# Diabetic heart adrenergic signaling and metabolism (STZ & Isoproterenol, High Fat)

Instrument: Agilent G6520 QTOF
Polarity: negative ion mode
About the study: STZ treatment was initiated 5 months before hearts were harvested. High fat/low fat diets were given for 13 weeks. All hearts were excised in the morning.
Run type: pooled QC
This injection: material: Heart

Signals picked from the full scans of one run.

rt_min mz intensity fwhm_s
11.85 189.081 1.8e3 29
11.87 971.480 1.2e3 23
11.87 109.019 9.1e2 12
11.92 208.976 1.9e3 12
11.92 262.864 1.2e3 54
11.92 230.142 1.1e3 16
11.92 230.964 9.3e2 6
11.93 173.000 4.3e3 13
11.93 283.047 1.6e3 12
11.93 325.027 1.1e3 11
11.95 188.972 2.0e3 11
11.95 181.101 8.5e2 12
11.96 818.544 1.5e3 113
11.96 764.493 1.1e3 102
11.96 196.895 8.9e2 15
11.98 110.068 1.1e3 18
12.03 198.889 9.5e2 22
12.05 1009.991 9.3e2 68
12.08 260.868 9.0e2 9
12.10 154.939 1.7e3 49
12.13 204.905 4.0e3 132
12.13 837.511 8.2e2 33
12.15 280.834 8.4e2 16
12.15 345.076 8.3e2 9
12.16 172.951 3.0e3 73
12.16 145.054 1.6e3 22
12.16 872.466 1.5e3 85
12.16 272.821 8.9e2 19
12.18 179.048 8.6e2 17
12.21 180.945 1.2e3 107
12.25 214.862 1.2e3 11
12.26 326.842 9.5e2 23
12.26 263.047 9.0e2 12
12.28 192.978 1.9e3 10
12.28 233.037 1.6e3 8
12.28 238.995 1.0e3 8
12.30 278.047 2.5e3 7
12.30 248.965 1.2e3 38
12.30 208.953 1.0e3 12
12.30 75.005 9.9e2 9
